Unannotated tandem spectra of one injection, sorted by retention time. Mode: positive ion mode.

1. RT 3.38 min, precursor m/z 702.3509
HIGH:
702.351
MID:
638.343; 699.398; 460.877; 307.078; 343.209; 526.270; 602.757; 699.344; 661.629; 662.361; 265.118; 230.978; 305.169; 510.235; 552.656; 233.185; 618.707; 623.314; 437.190; 241.203; 480.152; 682.577; 232.141; 377.168; 429.216; 460.182; 596.285
LOW:
296.111; 565.914; 634.354; 698.352; 272.177; 397.142; 566.719; 655.393

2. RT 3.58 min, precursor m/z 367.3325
HIGH:
367.331
MID:
183.186
LOW:
282.102; 308.670; 176.075; 207.136; 189.171; 272.124; 323.240; 261.182; 349.323; 193.023; 215.076; 307.168; 205.087; 245.154; 320.217; 329.117; 338.169; 344.157; 365.137; 201.049; 279.897; 328.919; 291.165; 178.059; 297.016; 338.242; 356.261; 325.179; 340.736; 341.203; 105.070; 314.279; 358.666; 185.174

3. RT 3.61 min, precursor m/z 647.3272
HIGH:
647.324
MID:
619.328; 459.199; 422.260; 474.729; 454.151; 229.067
LOW:
436.974; 471.309; 233.076; 294.237; 347.169; 285.169; 134.995; 180.061; 212.025; 252.228; 272.065; 604.317; 298.183; 188.119; 284.095; 643.403; 247.027; 577.106; 581.357; 376.132; 395.830; 469.229; 234.216; 490.098; 513.294; 645.404; 270.197; 319.163; 323.094

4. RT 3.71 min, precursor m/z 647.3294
HIGH:
647.324
MID:
604.314
LOW:
605.323; 619.329; 556.310; 325.106; 217.101; 411.121; 437.126; 467.300; 585.255; 443.525; 409.123; 599.308; 603.304; 620.338; 298.090; 286.084; 507.332; 627.355; 332.161; 410.124; 575.236; 637.304; 125.061; 308.138; 392.164; 426.138; 618.716; 154.066; 403.269; 298.180; 468.307; 207.050; 325.238; 508.327

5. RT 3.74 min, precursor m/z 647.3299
HIGH:
647.325
MID:
604.316
LOW:
217.109; 325.105; 223.201; 205.195; 603.296; 603.336; 467.297; 575.306; 231.090; 611.290; 645.821; 605.318; 507.302; 254.093; 497.319; 286.074; 363.108; 255.128; 604.511; 629.339; 158.109; 379.715; 387.174; 420.062; 491.275; 619.325; 215.123; 324.109; 499.977; 644.312; 645.287; 222.034; 385.140; 255.949

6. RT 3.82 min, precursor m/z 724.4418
HIGH:
437.193
MID:
438.197; 439.201
LOW:
440.206; 274.147; 203.128; 551.033; 228.146; 253.092; 671.881; 331.208; 310.200; 722.366; 233.112; 308.139; 243.105; 277.717; 304.124; 217.077; 498.172; 705.366; 140.109; 238.128; 409.133; 289.152; 555.307; 295.126; 335.109; 518.149; 713.737; 720.362; 211.139; 309.195; 648.249; 189.127; 403.213

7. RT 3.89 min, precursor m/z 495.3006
HIGH:
495.301; 235.100
MID:
285.138; 267.124; 493.274
LOW:
223.099; 254.128; 274.151; 139.002; 328.219; 391.187; 410.039; 445.544; 463.269; 471.361; 350.898; 385.238; 171.090; 293.112; 321.875; 249.087; 277.943; 493.336; 271.122; 297.102; 492.345; 242.010; 247.099; 382.707; 421.319; 470.057; 492.237; 151.074; 160.054; 181.120; 483.795

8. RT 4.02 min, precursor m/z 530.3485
HIGH:
298.218
MID:
512.341; 530.351; 120.078; 284.163; 299.218; 262.183; 462.300; 330.242; 498.318; 266.162; 156.084; 186.099; 142.090; 239.149; 387.233; 499.323; 141.039; 182.094; 199.115; 238.168; 451.893; 166.075; 504.768; 151.079; 105.066; 210.094; 487.172; 267.136; 307.182
LOW:
121.078; 188.100; 289.234; 494.326; 216.131; 303.191

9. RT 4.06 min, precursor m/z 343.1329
HIGH:
343.132
MID:
297.081; 273.053
LOW:
204.179; 302.162; 160.138; 163.075; 333.165; 123.130; 272.130; 277.213; 317.658; 242.045; 304.131; 340.167; 223.921; 219.069; 275.919; 155.061; 321.047; 155.001; 301.184; 305.212; 313.158; 341.274; 261.095; 253.932; 255.046; 192.846; 204.071; 245.195; 299.153; 165.094; 189.084; 200.995; 265.134

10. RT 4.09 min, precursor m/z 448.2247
HIGH:
448.223
LOW:
423.124; 413.797; 389.466; 163.070; 410.314; 441.128; 133.106; 357.138; 409.142; 323.971; 371.006; 420.765; 410.689; 425.121; 226.116; 431.310; 312.079; 368.163; 331.281; 446.223; 357.198; 362.950; 320.235; 363.143; 336.233; 309.696; 336.152; 446.272; 185.058; 214.913; 373.136; 186.118; 323.023; 421.145; 445.243

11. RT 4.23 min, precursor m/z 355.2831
HIGH:
355.281
MID:
140.144; 139.134; 234.040; 316.029; 332.037; 279.190; 314.027
LOW:
342.040; 333.185; 315.095; 321.154; 289.196; 277.190; 331.298; 140.069; 216.093; 274.094; 295.163; 311.116; 220.158; 305.156; 316.106; 252.042; 309.216; 315.026; 346.022; 151.116; 154.118; 205.994; 212.173; 313.296; 268.107; 313.860; 340.145; 353.117

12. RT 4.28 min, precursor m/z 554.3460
HIGH:
552.329; 554.344; 382.234
MID:
383.241; 386.169
LOW:
539.341; 433.221; 460.185; 476.144; 474.248; 367.441; 450.118; 133.989; 216.149; 221.152; 351.899; 360.379; 468.815; 518.172; 200.048; 301.267; 417.123; 479.141; 479.232; 142.941; 394.054; 520.294; 551.310; 551.419; 274.081; 355.244; 140.067; 218.116; 339.012; 364.230; 428.771

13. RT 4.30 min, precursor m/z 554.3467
HIGH:
554.343; 552.329
MID:
382.236
LOW:
383.237; 539.332; 413.161; 467.158; 519.527; 431.789; 251.108; 552.057; 443.023; 444.852; 506.066; 518.336; 514.554; 136.086; 330.220; 495.657; 457.231; 232.217; 137.089; 494.138; 505.256; 546.399; 504.531; 534.697; 540.234; 340.152; 438.311; 453.113; 507.329; 551.321; 399.247; 414.262; 251.205

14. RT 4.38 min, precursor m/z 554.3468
HIGH:
554.344
MID:
552.326; 382.234
LOW:
383.236; 441.166; 536.335; 450.224; 428.265; 251.164; 443.153; 478.259; 235.095; 441.299; 542.767; 257.120; 485.176; 452.016; 473.096; 551.250; 209.261; 354.101; 475.159; 193.089; 292.921; 329.266; 443.188; 158.961; 348.666; 303.094; 442.286; 481.571; 485.435; 281.197; 472.257; 473.061; 496.104

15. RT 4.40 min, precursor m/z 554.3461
HIGH:
554.345
MID:
552.330; 473.087
LOW:
246.137; 468.445; 101.003; 531.238; 510.989; 359.221; 214.913; 452.135; 344.132; 382.233; 552.684; 307.172; 479.314; 241.074; 505.041; 531.499; 537.328; 448.153; 466.681; 476.922; 551.496; 243.096; 329.259; 450.180; 326.099; 440.154; 462.665; 470.334; 515.141; 362.150; 486.874; 297.143; 339.254

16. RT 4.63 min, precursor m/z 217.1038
HIGH:
217.104
LOW:
154.083; 115.003; 198.060; 181.043; 138.067; 155.110; 113.961; 126.971; 168.988; 203.105; 136.975; 169.074; 176.927; 181.981; 195.124; 97.058; 133.069; 100.989; 215.128; 194.153; 174.082; 154.991; 134.943; 215.089

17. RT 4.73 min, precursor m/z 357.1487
HIGH:
357.146
LOW:
313.182; 314.189; 355.294; 331.201; 288.932; 338.268; 335.211; 272.157; 314.071; 131.090; 124.095; 309.159; 322.268; 242.262; 175.147; 316.028; 340.240; 245.934; 281.161; 291.163; 302.162; 207.024; 285.929; 147.092; 279.180; 252.010; 259.887; 137.033; 217.136; 298.118; 315.177; 340.189; 125.951; 248.164; 293.245

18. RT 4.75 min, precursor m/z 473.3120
HIGH:
351.129; 369.140; 410.168; 392.154; 428.174
MID:
352.136; 405.164; 411.171; 430.153; 388.150; 298.135; 258.993; 387.151
LOW:
446.191; 280.890; 286.731; 453.231; 144.133; 229.148; 292.261; 217.057; 351.436; 370.144; 338.173; 201.049; 149.126; 158.207; 167.144; 328.857; 451.202; 109.102; 267.710; 346.880; 304.266; 369.967; 435.091

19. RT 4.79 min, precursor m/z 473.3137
HIGH:
351.128; 392.153; 369.138; 410.165; 428.176
MID:
387.148; 352.128; 473.313; 405.163; 429.177; 423.166; 222.974; 393.159
LOW:
449.151; 424.172; 437.295; 228.080; 127.041; 250.178; 307.154; 410.999; 371.151; 357.138; 386.696; 98.973; 171.085; 237.221; 411.174; 441.169; 329.272; 407.163; 235.100; 311.041; 163.151; 353.125; 406.163

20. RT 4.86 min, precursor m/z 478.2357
HIGH:
478.232
MID:
351.130; 392.157; 428.180; 410.167; 393.160
LOW:
412.173; 388.146; 248.161; 352.134; 369.146; 387.152; 370.142; 394.148; 411.170; 454.118; 455.149; 353.120; 240.987; 411.209; 413.934; 406.158; 297.242; 427.149; 225.141; 435.141; 166.119; 373.142; 219.064; 237.732; 243.099; 444.004; 203.142; 302.014; 388.240; 416.095

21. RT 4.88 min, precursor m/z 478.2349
HIGH:
478.233
MID:
428.175; 410.163; 411.167; 392.156; 351.129
LOW:
369.139; 394.150; 370.144; 387.152; 352.129; 433.155; 437.120; 453.136; 393.150; 397.134; 353.131; 444.499; 420.246; 412.174; 364.076; 355.120; 276.104; 415.148; 332.201; 439.670; 419.116; 425.271; 451.193; 419.402; 435.106; 264.998; 357.152; 250.030; 454.134; 149.097

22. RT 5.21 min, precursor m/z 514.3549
HIGH:
496.341; 514.352; 482.325; 286.181; 464.316; 497.347
MID:
287.181; 483.331; 268.171; 465.317; 251.146
LOW:
270.164; 269.153; 223.146; 288.184; 172.075; 447.136; 197.090; 250.162; 195.116; 324.104; 298.215; 149.102; 180.176; 353.199; 436.712; 498.351; 169.103; 396.298; 454.131; 120.080; 181.105; 481.300; 496.277; 214.119; 212.107

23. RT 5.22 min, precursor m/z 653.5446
HIGH:
338.265; 339.269
MID:
338.224; 476.356; 631.060
LOW:
407.163; 340.303; 250.180; 542.772; 140.067; 226.952; 255.208; 378.019; 383.284; 338.100; 416.331; 516.678; 544.136; 452.346; 516.013; 607.040; 358.142; 532.302; 578.396; 611.235; 341.214; 513.124; 579.383; 607.074; 363.259

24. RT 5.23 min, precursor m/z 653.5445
HIGH:
338.265; 338.229
MID:
339.273; 250.175
LOW:
363.261; 651.361; 476.338; 339.349; 579.790; 559.042; 194.108; 338.103; 637.385; 142.936; 572.081; 438.711; 445.213; 543.138; 495.288; 635.382; 384.848; 464.199; 515.164; 573.157; 336.218; 374.151; 396.131; 402.898; 364.266; 441.236; 301.091; 326.200; 336.152; 362.226; 338.046

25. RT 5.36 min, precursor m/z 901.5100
HIGH:
901.506
LOW:
732.419; 804.462; 873.512; 748.380; 750.417; 633.182; 841.950; 533.327; 595.295; 787.049; 285.186; 891.479; 899.680; 852.685; 605.810; 846.345; 851.273; 591.281; 611.166; 819.282; 217.127; 794.908; 801.143; 886.577; 230.993; 774.725; 805.441; 850.716; 377.195; 707.414; 737.833; 862.757; 881.536

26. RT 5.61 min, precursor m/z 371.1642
HIGH:
371.164
LOW:
327.201; 328.197; 293.212; 345.205; 346.208; 329.196; 292.952; 366.088; 339.104; 267.092; 188.105; 159.017; 360.240; 116.075; 177.019; 131.095; 291.189; 128.068; 212.199; 310.144; 310.187; 277.970; 265.085; 347.208; 369.260; 255.199; 269.132; 336.316; 352.859; 369.177; 310.053; 171.156; 319.271; 321.087; 353.203

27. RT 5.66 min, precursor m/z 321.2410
HIGH:
321.240
MID:
277.098; 319.228
LOW:
145.105; 222.976; 290.101; 242.287; 276.091; 277.008; 138.967; 288.165; 301.223; 308.097; 135.088; 319.138; 117.106; 311.256; 300.936; 220.933; 306.235; 199.174

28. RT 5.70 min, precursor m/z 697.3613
HIGH:
371.161; 372.169
MID:
224.211
LOW:
455.344; 598.110; 425.104; 540.387; 684.378; 312.258; 674.397; 661.369; 665.542; 695.473; 168.115; 223.053; 373.144; 479.372; 654.212; 667.366; 254.164; 313.261; 374.157; 439.141; 217.101; 318.216; 485.839; 657.316; 141.856; 628.503; 631.088; 653.383; 627.359

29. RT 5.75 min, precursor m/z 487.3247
HIGH:
365.148; 424.183; 383.155; 406.172
MID:
442.199; 407.171; 367.148; 419.171; 401.164; 384.158; 450.116; 402.161; 385.149; 466.231; 479.263; 459.136
LOW:
448.979; 267.163; 282.019; 471.323; 372.152; 237.079; 194.028; 222.967; 329.103; 329.742; 469.324; 418.885; 311.253; 347.322; 365.216; 423.177; 425.191; 430.715; 189.051; 301.032

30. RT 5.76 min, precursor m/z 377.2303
HIGH:
377.228
MID:
375.212
LOW:
293.204; 375.247; 151.072; 315.134; 351.048; 189.160; 328.897; 230.881; 163.075; 205.207; 375.154; 319.121; 210.946; 301.129; 345.192; 329.096; 330.068; 336.174; 339.840; 344.128; 279.218; 221.051; 294.217; 366.179; 147.116; 310.723; 355.203; 158.798; 226.952; 246.071; 263.132; 147.039; 265.805; 294.080

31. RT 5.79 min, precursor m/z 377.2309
HIGH:
377.228
MID:
371.160
LOW:
374.156; 375.287; 339.157; 293.207; 186.958; 360.704; 144.102; 121.039; 355.195; 159.114; 299.166; 193.194; 305.211; 351.160; 360.122; 364.688; 372.158; 375.126; 289.169; 323.122; 335.025; 367.670; 297.181; 351.678; 248.139; 271.159; 290.922; 317.101; 365.133; 211.099; 336.247; 149.031

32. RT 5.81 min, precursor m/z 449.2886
HIGH:
449.285; 175.111; 401.166
MID:
398.304; 365.141; 416.316; 383.153
LOW:
236.196; 399.306; 224.202; 406.170; 430.326; 417.318; 367.137; 432.339; 371.160; 419.176; 369.141; 176.112; 366.144; 268.221; 256.230; 147.113; 339.198; 442.256; 97.070; 142.082; 446.288; 392.270; 134.079; 407.176; 431.331; 133.091; 301.834; 388.664; 414.177

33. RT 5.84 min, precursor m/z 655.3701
HIGH:
655.362
MID:
495.290
LOW:
227.090; 354.176; 240.916; 613.313; 239.128; 601.248; 641.215; 608.644; 622.495; 305.215; 458.126; 347.207; 385.176; 457.146; 564.235; 177.165; 334.141; 507.127; 197.003; 396.290; 444.178; 455.331; 456.321; 191.189; 248.155; 311.260; 345.211; 503.124; 566.734; 653.118; 340.299; 342.141; 253.193; 577.286

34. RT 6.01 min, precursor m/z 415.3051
HIGH:
415.302
MID:
371.164; 413.281; 372.164; 263.164
LOW:
175.118; 373.163; 274.164; 304.906; 381.164; 314.866; 150.012; 258.088; 270.102; 283.100; 322.036; 374.702; 302.149; 369.248; 216.995; 303.285; 337.665; 369.202; 405.194; 413.224; 293.208; 375.786; 376.087; 397.281; 180.075; 413.161; 119.999; 243.136; 257.136; 271.153; 352.399

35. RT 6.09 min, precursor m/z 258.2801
HIGH:
258.278
MID:
256.301
LOW:
256.263; 241.147; 240.270; 171.114; 220.144; 214.925; 200.922; 241.962; 86.974; 183.030; 198.935; 63.905; 224.202; 189.162; 223.166; 83.871; 90.062; 209.017; 238.107; 235.953; 253.999; 162.971; 181.081; 219.097

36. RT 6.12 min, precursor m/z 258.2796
HIGH:
258.279
MID:
256.301
LOW:
256.262; 219.092; 217.092; 162.101; 234.945; 169.154; 186.004; 173.017; 240.848; 240.277; 179.968; 197.979; 126.134; 137.096; 189.065; 205.079; 107.968; 197.020; 216.011; 235.064; 216.937; 239.149; 152.072; 214.919; 207.176

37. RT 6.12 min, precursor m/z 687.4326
HIGH:
687.433; 574.350
MID:
683.432; 684.448; 685.436; 575.358; 640.349; 253.119; 485.211; 154.084; 177.011; 288.921
LOW:
610.281; 154.126; 175.147; 243.090; 424.849; 666.481; 588.395; 430.232; 615.919; 317.201; 464.002; 531.261; 583.772; 385.180; 301.133; 496.269; 534.247; 601.663; 195.116; 413.271; 629.277; 487.182; 290.277; 400.393

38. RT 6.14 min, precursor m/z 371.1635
HIGH:
371.160
LOW:
335.295; 352.711; 281.982; 369.343; 171.023; 302.325; 283.200; 231.208; 354.255; 207.184; 365.193; 214.927; 311.258; 329.187; 301.250; 308.131; 330.191; 293.197; 330.086; 346.158; 103.058; 227.098; 295.223; 352.201; 107.081; 138.067; 257.311; 335.102; 311.888; 350.273; 174.139; 253.922; 305.378; 347.091; 356.205

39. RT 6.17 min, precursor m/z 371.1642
HIGH:
371.163
MID:
319.683; 369.298; 335.286; 165.132; 123.035; 266.064; 249.219; 203.012; 283.277
LOW:
158.996; 342.218; 362.687; 354.311; 352.709; 138.063; 295.214; 327.197; 328.191; 329.009; 231.904; 129.057; 161.124; 201.091; 215.172; 287.932; 355.297; 351.313; 258.266; 315.123; 351.286; 301.146

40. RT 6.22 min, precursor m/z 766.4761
HIGH:
766.471
LOW:
669.420; 550.357; 226.952; 297.187; 133.087; 305.120; 461.561; 220.940; 288.917; 180.085; 722.986; 323.158; 750.492; 614.945; 274.981; 715.833; 145.052; 351.775; 561.212; 750.002; 327.214; 730.044; 319.238; 483.218; 515.262; 668.532; 305.065; 430.359; 522.361; 530.283; 550.253; 607.466; 762.521; 305.903; 339.106

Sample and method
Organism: Cyanobacteria
MS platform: maXis
Preparation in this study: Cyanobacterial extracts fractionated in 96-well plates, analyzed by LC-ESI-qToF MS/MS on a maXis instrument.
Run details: method: LC-ESI-qToF MS/MS, maXis
Study: Cyanobacteria
